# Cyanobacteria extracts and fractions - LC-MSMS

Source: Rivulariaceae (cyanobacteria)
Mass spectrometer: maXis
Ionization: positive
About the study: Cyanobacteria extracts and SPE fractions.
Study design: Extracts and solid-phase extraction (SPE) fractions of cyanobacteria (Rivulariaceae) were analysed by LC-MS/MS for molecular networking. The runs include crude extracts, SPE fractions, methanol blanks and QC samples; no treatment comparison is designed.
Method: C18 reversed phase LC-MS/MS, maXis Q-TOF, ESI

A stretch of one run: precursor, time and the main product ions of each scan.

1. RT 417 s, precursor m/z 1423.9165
125.0689:5 129.0265:9 183.1165:7 223.1521:31 224.1548:6 263.1847:16 267.2195:8 351.2820:5 495.3207:6 569.3812:6 587.3876:6 601.4098:7 619.4200:6 620.4266:8 695.4379:6 727.4559:15 751.4632:8 1363.8868:8 1364.8945:8 1420.9370:6 1421.9087:52 1423.9178:999

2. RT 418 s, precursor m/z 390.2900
148.9975:7 225.0253:12 332.2454:136 333.2503:22 334.2514:5 350.2573:13 390.2900:999

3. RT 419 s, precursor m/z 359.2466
93.0379:52 105.0421:66 317.1968:157 359.2443:999

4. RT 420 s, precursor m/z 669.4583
97.0324:325 123.0519:409 129.0274:604 129.0639:250 135.0893:190 147.0912:256 149.1076:202 155.0818:255 159.0928:203 161.1086:272 165.0675:174 171.0942:179 173.1102:169 183.1161:395 187.1268:180 193.0654:237 223.1509:999 245.1742:226 251.1113:266 263.1857:424 267.2173:198 277.1307:227

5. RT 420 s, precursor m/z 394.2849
352.2355:115 353.2387:20 392.3077:6 394.2851:999

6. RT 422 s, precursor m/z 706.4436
107.0552:54 129.0262:54 183.1165:199 223.1515:115 282.1535:176 290.1673:87 311.1413:62 316.1865:54 332.2004:57 337.1578:92 351.1739:97 369.1879:108 377.1925:129 395.2012:89 397.1464:223 398.1520:57 564.3225:79 593.3481:79 593.8484:58 625.3969:74 697.4352:70 706.4448:999

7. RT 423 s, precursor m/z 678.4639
97.0326:210 107.0549:166 123.0522:251 129.0270:558 129.0630:218 147.0911:226 149.1073:210 155.0822:186 161.1086:198 183.1163:492 191.1224:188 193.0654:195 223.1512:999 237.0947:160 245.1742:205 251.1115:244 263.1862:547 267.2179:192 277.1299:177 289.2036:176 405.2942:162 587.3936:158

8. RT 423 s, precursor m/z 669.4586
97.0320:322 121.0725:193 123.0519:310 125.0672:192 129.0278:566 129.0636:344 133.0742:176 135.0899:201 145.0759:193 147.0908:273 155.0817:203 161.1086:224 183.1168:489 191.1225:232 193.0657:190 223.1511:999 224.1538:200 245.1730:266 251.1112:258 263.1857:367 267.2165:181 613.2678:174

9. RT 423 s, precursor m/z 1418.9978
183.1163:163 223.1515:999 224.1550:167 263.1861:367 267.2174:235 269.1245:149 333.1966:155 351.2805:172 365.2240:175 373.2294:153 405.2574:231 405.2913:143 569.3840:294 587.3945:322 588.3980:128 601.4091:216 619.4210:529 620.4243:201 637.4323:225 651.4474:310 669.4595:314 687.4698:228

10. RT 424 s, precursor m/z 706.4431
129.0632:56 139.0864:64 147.0912:62 165.1034:64 183.1176:130 223.1513:166 263.1849:65 282.1531:106 290.1692:96 311.1420:71 337.1585:84 351.1743:132 363.2013:73 369.1858:87 377.1942:91 378.1980:66 395.2044:115 397.1453:175 479.2580:61 593.3501:96 593.8477:59 706.4445:999

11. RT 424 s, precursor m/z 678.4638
97.0326:170 107.0544:135 123.0522:204 129.0272:355 129.0635:145 135.0903:144 147.0913:186 149.1073:149 151.0862:123 155.0820:185 161.1093:147 183.1163:565 191.1224:154 193.0647:132 223.1518:999 224.1539:150 237.0956:131 245.1734:125 251.1131:145 263.1865:297 277.1294:146 569.3839:144

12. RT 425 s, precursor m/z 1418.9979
129.0269:150 183.1168:113 223.1515:999 224.1554:147 263.1861:262 267.2175:167 269.1243:119 293.2348:115 333.1959:117 351.2804:156 365.2236:147 405.2570:150 405.2919:135 569.3833:263 587.3940:256 601.4107:168 619.4216:396 620.4252:155 637.4324:149 651.4490:237 669.4596:229 687.4708:185

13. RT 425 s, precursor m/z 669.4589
83.0151:49 129.0278:29 181.0040:165 189.0100:45 195.0217:64 223.1515:55 227.0293:46 245.0785:99 257.0429:25 283.0968:127 313.1090:335 314.1118:39 339.1638:36 369.1748:763 370.1781:186 383.1906:31 501.1378:33 557.2065:366 558.2104:116 613.2696:999 614.2722:333 615.2737:59

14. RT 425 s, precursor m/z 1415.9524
129.0272:153 183.1167:108 223.1514:999 224.1554:135 263.1862:257 267.2171:135 269.1240:108 293.2345:105 351.2801:140 365.2234:101 373.2646:112 405.2579:107 405.2937:145 569.3832:216 587.3940:203 601.4107:138 619.4208:320 620.4248:115 637.4326:117 651.4479:172 669.4601:165 687.4702:118

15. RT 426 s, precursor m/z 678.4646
97.0332:169 107.0556:152 123.0520:236 125.0682:139 129.0273:396 139.0856:140 147.0917:153 149.1081:175 155.0820:187 161.1090:168 183.1164:552 187.1275:138 193.0653:226 223.1515:999 224.1553:195 251.1140:152 263.1857:403 267.2173:156 277.1306:147 289.2030:137 307.2153:143 587.3936:173

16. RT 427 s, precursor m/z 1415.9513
129.0274:185 183.1162:123 223.1514:999 224.1550:144 263.1859:261 267.2173:153 269.1250:111 293.2346:113 339.2427:106 351.2806:164 373.2652:126 405.2936:145 569.3831:226 587.3939:205 601.4100:143 619.4208:308 620.4273:108 637.4335:110 651.4483:167 669.4600:168 687.4705:106 1412.9196:149

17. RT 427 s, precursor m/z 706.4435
129.0270:116 147.0913:57 155.0830:87 183.1166:212 223.1511:206 256.1353:65 263.1849:60 282.1523:136 290.1698:104 311.1398:94 337.1594:83 351.1759:119 363.2023:85 369.1870:104 377.1922:94 395.2036:87 397.1466:196 398.1516:58 593.3457:110 593.8469:66 625.3963:55 706.4444:999

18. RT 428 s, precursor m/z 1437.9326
495.3267:10 709.4531:7 751.4599:6 1435.8921:5 1437.9342:999

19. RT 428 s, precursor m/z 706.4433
129.0271:103 129.0640:58 155.0819:50 183.1166:215 223.1515:228 256.1369:59 263.1841:80 282.1508:133 290.1694:77 311.1418:71 316.1880:51 337.1598:64 351.1758:107 363.2023:95 369.1878:112 377.1929:95 395.2071:78 397.1458:194 593.3468:65 593.8445:55 625.4009:57 706.4437:999

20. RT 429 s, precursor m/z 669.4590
97.0334:76 123.0519:126 129.0264:124 129.0618:75 163.0891:80 175.1240:70 181.0036:194 183.1198:112 193.0643:72 223.1509:170 245.1747:89 263.1846:140 283.0950:104 313.1086:313 314.1126:75 369.1748:915 370.1807:194 557.2028:472 558.2111:138 613.2704:999 614.2745:336 615.2744:99

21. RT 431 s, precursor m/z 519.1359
73.0105:70 147.0404:192 149.0197:320 150.0211:45 167.0324:310 168.0335:61 207.0136:38 221.0664:60 225.0263:135 239.0791:125 281.0367:380 282.0365:92 283.0252:102 299.0490:999 300.0499:271 301.0463:149 326.9554:117 344.9660:258 345.9666:68 346.9667:55 359.0191:67 415.0302:82

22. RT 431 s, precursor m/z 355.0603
73.0106:214 91.0234:161 123.0530:30 250.9497:68 266.9838:464 267.9834:107 268.9650:344 269.9626:101 269.9931:36 270.9604:118 278.9611:37 281.2569:29 284.9971:999 285.9944:263 286.9922:108 287.9990:43 303.0056:105 355.0623:77

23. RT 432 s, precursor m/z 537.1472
73.0106:148 207.0123:111 223.0455:575 224.0463:124 225.0254:442 226.0247:78 266.9840:236 267.9833:79 281.0371:175 284.9959:705 285.9969:179 286.9940:109 299.0491:490 300.0502:146 301.0477:80 303.0076:83 355.0605:999 356.0610:355 357.0585:176 371.0920:140 372.0946:56 535.2684:143

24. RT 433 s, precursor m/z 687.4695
107.0549:85 123.0516:107 129.0271:247 147.0910:109 149.1075:85 155.0830:120 161.1073:105 165.1036:102 183.1166:333 187.1268:99 191.1224:89 223.1511:999 224.1552:180 237.0948:102 245.1753:84 251.1129:104 263.1858:188 569.3866:91 684.4547:121 684.9575:90 685.4600:173 685.9636:117

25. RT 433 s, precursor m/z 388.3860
91.0214:529 92.0248:39 148.9991:17 225.0212:18 296.3192:820 297.3227:142 298.3272:20 386.3666:17 388.3858:999

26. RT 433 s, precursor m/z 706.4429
123.0519:113 129.0261:162 139.0854:88 149.1092:64 155.0812:132 165.1023:77 175.1098:111 183.1161:223 223.1504:324 224.1547:71 263.1849:102 282.1540:117 290.1680:108 337.1578:68 351.1779:110 369.1845:102 377.1942:102 395.2016:88 397.1465:174 398.1476:66 413.2212:72 706.4445:999

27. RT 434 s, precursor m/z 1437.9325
135.0530:12 209.0973:13 325.1683:7 419.2168:12 493.2532:10 495.3254:9 703.3663:7 709.4559:7 751.4581:6 777.4051:6 1435.9117:6 1437.9320:999

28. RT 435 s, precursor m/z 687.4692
123.0519:141 129.0264:258 135.0900:117 147.0894:115 155.0827:99 161.1086:132 173.1082:114 175.1240:102 179.1208:96 183.1162:331 191.1209:121 193.0634:93 211.0761:96 223.1509:999 224.1549:135 251.1099:151 263.1852:224 269.1251:137 277.1282:101 684.4606:95 684.9563:94 685.4639:142

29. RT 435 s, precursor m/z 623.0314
289.9307:54 291.9257:37 331.9444:90 351.9500:55 393.9621:180 395.9565:41 413.9705:108 415.9661:108 455.9826:165 457.9773:44 475.9891:193 477.9851:322 540.0033:831 541.0070:93 558.0157:260 623.0313:999

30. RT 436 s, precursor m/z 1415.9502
129.0266:255 155.0818:101 183.1167:161 189.0550:106 223.1514:999 224.1549:137 251.1119:102 263.1851:356 267.2173:197 339.2432:116 351.2805:132 373.2649:128 405.2549:130 405.2924:169 423.3055:122 569.3828:188 587.3931:220 601.4084:132 619.4202:247 651.4474:135 661.4296:135 669.4589:129

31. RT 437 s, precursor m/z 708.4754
96.9960:94 97.0323:80 123.0521:142 129.0271:456 129.0630:98 147.0919:123 149.1071:81 155.0817:138 161.1087:88 163.0881:84 165.0668:92 183.1156:287 191.1223:79 205.1387:83 223.1510:999 224.1543:212 251.1132:102 263.1854:241 351.2809:88 373.2651:85 706.4437:138 706.9455:148

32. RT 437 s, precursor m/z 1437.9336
495.3254:7 709.4528:7 727.4470:5 751.4655:9 1437.9331:999

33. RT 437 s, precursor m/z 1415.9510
123.0522:108 129.0268:310 183.1165:174 223.1511:999 224.1551:137 251.1125:118 263.1858:392 267.2172:221 351.2797:156 373.2656:139 405.2570:122 405.2925:191 423.3071:125 569.3823:238 587.3944:198 601.4095:146 619.4208:286 620.4230:117 651.4470:152 661.4321:131 669.4577:140 687.4705:111

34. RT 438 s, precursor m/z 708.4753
97.0328:76 121.0719:90 123.0516:85 125.0681:82 129.0270:570 129.0635:107 147.0912:101 155.0821:119 161.1076:95 163.0880:78 165.0667:88 183.1166:277 191.1219:93 193.0650:93 205.1392:84 223.1511:999 224.1547:162 245.1726:82 251.1113:123 263.1858:248 373.2669:83 405.2906:91

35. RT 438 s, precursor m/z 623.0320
269.9215:35 289.9294:47 331.9439:83 333.9388:36 351.9514:63 393.9629:164 413.9701:87 415.9649:105 455.9835:121 457.9794:50 475.9883:160 477.9839:286 540.0032:768 541.0054:97 558.0151:231 623.0311:999

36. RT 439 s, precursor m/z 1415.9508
129.0267:370 183.1160:210 223.1513:999 224.1555:148 263.1854:481 267.2173:256 289.2033:132 307.2142:156 339.2431:131 351.2799:166 373.2295:138 373.2646:192 405.2572:186 405.2916:233 569.3826:260 587.3936:235 601.4092:161 619.4203:297 637.4319:140 651.4478:147 661.4320:168 669.4579:160

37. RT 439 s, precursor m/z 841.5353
101.0280:992 123.0520:407 129.0269:284 143.0440:261 155.0819:451 161.0569:376 183.1168:756 223.1510:857 249.1696:999 359.2495:308 545.3624:283 563.3707:501 581.3828:326 595.4013:344 613.4102:488 631.4206:694 632.4242:285 663.4473:330 681.4590:556 837.5995:343 838.5961:698 839.5978:272

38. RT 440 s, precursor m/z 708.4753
107.0549:74 123.0513:77 125.0681:76 129.0267:466 129.0635:83 133.0737:70 147.0902:107 149.1070:77 151.0873:75 155.0817:130 161.1079:92 165.0672:73 179.1192:71 183.1162:252 193.0652:86 223.1511:999 224.1546:175 251.1120:112 263.1850:202 289.2019:92 373.2666:88 405.2938:82

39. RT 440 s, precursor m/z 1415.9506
129.0268:311 183.1160:244 223.1513:999 224.1547:142 263.1853:328 267.2172:195 333.1956:153 339.2424:138 351.2805:144 365.2234:162 373.2290:171 373.2648:161 405.2584:200 405.2910:173 423.2682:125 455.2953:133 569.3832:208 587.3932:195 601.4099:126 619.4203:250 661.4343:150 669.4593:135

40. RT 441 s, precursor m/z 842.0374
101.0276:771 123.0525:310 155.0813:402 159.0926:224 161.0550:324 183.1162:694 223.1508:999 225.0575:233 233.0984:233 249.1691:550 359.2482:396 545.3634:326 563.3734:287 581.3821:420 595.3980:351 613.4081:582 631.4201:557 632.4245:320 681.4591:317 838.5776:416 839.0634:330 839.5692:222

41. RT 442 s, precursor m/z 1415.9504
129.0273:397 183.1165:254 223.1512:999 224.1544:184 263.1849:330 267.2178:175 307.2155:126 333.1947:138 339.2444:127 351.2801:165 365.2235:139 373.2296:177 373.2633:150 405.2587:165 405.2902:198 423.3056:157 569.3843:193 587.3932:183 619.4203:251 661.4310:146 669.4593:158 1412.9229:146

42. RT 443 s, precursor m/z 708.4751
95.0535:39 97.0322:28 121.0735:29 123.0515:34 129.0261:97 147.0905:32 179.1198:32 183.1163:131 189.1045:34 193.0650:40 211.0766:27 223.0457:29 223.1506:210 224.1537:41 263.1880:33 282.1530:33 289.2042:27 705.5151:999 706.1006:34 706.4425:135 706.5182:500 706.9435:111

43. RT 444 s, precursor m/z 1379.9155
223.1503:49 267.2184:23 1377.9114:999 1379.9175:303

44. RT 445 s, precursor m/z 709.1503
107.0546:9 129.0276:9 155.0834:9 183.1166:11 223.0447:12 223.1538:19 299.0451:12 300.0500:8 301.0477:9 337.1571:9 355.0611:10 357.0635:15 377.1896:8 397.1482:10 705.5132:108 706.4412:15 706.5173:112 706.9476:11 707.1700:19 707.4482:13 707.5164:32 709.1505:999

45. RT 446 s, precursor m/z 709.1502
97.0325:15 99.0485:13 129.0270:30 155.0821:13 161.1092:14 163.0934:14 183.1170:31 184.1190:14 205.1390:15 215.1497:12 223.1492:42 247.0838:13 263.1917:14 282.1549:15 357.0606:25 705.5109:61 706.4479:24 706.5084:29 706.9382:43 707.1764:83 707.4538:23 709.1508:999

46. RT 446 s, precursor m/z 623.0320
125.9628:41 289.9297:53 331.9426:88 333.9383:35 351.9502:77 353.9464:38 393.9639:174 395.9560:43 413.9698:114 415.9658:96 455.9824:168 457.9781:47 475.9893:149 477.9851:316 540.0038:832 541.0085:89 558.0141:276 623.0316:999

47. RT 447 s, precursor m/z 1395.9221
223.1527:10 495.3239:9 709.4457:14 710.4512:8 1391.8931:5 1392.9021:13 1393.9089:83 1395.9203:999

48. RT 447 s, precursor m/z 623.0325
289.9302:68 290.9147:43 331.9427:89 333.9397:47 351.9519:78 393.9634:174 395.9572:37 413.9704:124 415.9658:123 455.9823:150 457.9766:46 475.9875:187 477.9854:329 478.9861:38 540.0033:844 541.0054:96 558.0154:278 559.0200:41 623.0314:999

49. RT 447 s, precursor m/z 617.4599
125.9631:42 245.9235:36 269.9203:33 287.9313:58 289.9313:35 331.9412:86 351.9496:72 353.9480:53 373.9562:54 391.9695:34 393.9622:197 395.9591:34 413.9703:89 415.9644:129 455.9783:134 457.9778:52 475.9899:174 477.9840:258 540.0038:791 541.0059:31 558.0148:316 617.4602:999

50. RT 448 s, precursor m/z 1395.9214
267.2166:5 495.3275:7 709.4582:9 1391.8887:5 1392.8789:5 1393.9054:156 1395.9220:999

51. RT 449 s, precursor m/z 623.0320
269.9215:34 289.9299:52 331.9433:95 351.9489:53 393.9628:149 413.9709:96 415.9665:95 455.9834:122 457.9813:47 475.9893:160 477.9863:258 478.9807:35 540.0042:715 541.0073:89 558.0147:231 623.0323:999

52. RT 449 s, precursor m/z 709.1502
183.1163:8 223.0471:11 223.1498:7 355.0609:11 356.0642:7 357.0600:21 358.0580:6 397.1443:8 691.1408:11 692.1348:7 693.1362:6 706.4460:6 706.9495:6 707.1712:23 709.1497:999

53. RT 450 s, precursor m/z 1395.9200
223.1515:10 495.3225:9 709.4509:18 710.4553:10 1392.9109:6 1393.9067:137 1395.9213:999

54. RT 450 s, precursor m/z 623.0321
289.9299:46 331.9409:94 351.9486:65 393.9638:164 413.9699:98 415.9654:97 455.9832:161 457.9756:49 475.9886:160 477.9850:313 540.0037:845 541.0067:83 558.0148:287 559.0156:41 623.0319:999

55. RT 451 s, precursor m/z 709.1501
123.0507:28 123.0869:22 128.9270:24 129.0283:31 135.0892:28 147.0903:23 153.0661:22 183.1169:26 203.1199:30 223.1514:36 282.1486:26 291.1516:29 311.1484:42 351.1602:22 361.0101:23 479.2634:25 495.3299:34 625.4134:21 706.4447:28 707.1659:146 707.4523:40 709.1513:999

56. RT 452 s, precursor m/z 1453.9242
147.0945:19 163.0899:18 263.1867:18 267.2182:28 293.2333:19 373.2634:18 619.4117:29 709.4474:31 765.4706:23 1377.9100:89 1378.9015:31 1379.9233:24 1380.9550:24 1393.8971:20 1395.9208:91 1396.9176:143 1397.9385:45 1450.8759:18 1451.9344:639 1453.9321:999

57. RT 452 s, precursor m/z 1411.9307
123.0541:64 129.0659:64 183.1185:47 223.1506:72 263.1838:50 267.2157:40 277.2026:41 339.2363:49 351.2762:54 373.2673:98 405.2550:59 455.3036:40 569.3896:41 587.3910:63 669.4526:43 689.4218:40 709.4532:76 1376.9271:44 1407.9252:410 1408.9258:729 1409.9380:396 1411.9286:999

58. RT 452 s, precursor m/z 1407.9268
143.0449:110 147.0922:45 161.1057:42 207.0816:52 223.1506:228 225.0984:50 251.1116:54 261.1700:44 277.2041:60 351.2804:66 373.2702:45 387.2412:77 405.2592:43 587.3945:106 601.4156:45 619.4061:47 675.4492:43 705.4783:48 709.4527:123 1404.9431:51 1405.8975:88 1407.9191:999

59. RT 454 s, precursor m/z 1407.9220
123.0526:20 143.0412:29 183.1159:39 205.1400:17 221.1360:17 223.1525:112 224.1528:25 251.1112:30 263.1869:21 267.2187:19 423.2982:19 483.2525:19 569.3790:20 619.4148:33 651.4507:23 687.4721:20 705.4748:25 709.4521:29 710.4515:22 1375.9009:27 1405.9037:45 1407.9248:999

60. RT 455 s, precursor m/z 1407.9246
125.0677:39 143.0429:55 159.0926:41 175.1267:49 183.1171:82 191.1239:36 223.1504:135 263.1877:86 289.2024:45 303.1530:34 309.2199:34 313.2313:52 373.2517:37 391.2639:37 423.3124:49 475.3402:41 569.3838:47 619.4201:48 705.4772:43 709.4561:39 1405.8932:50 1407.9167:999
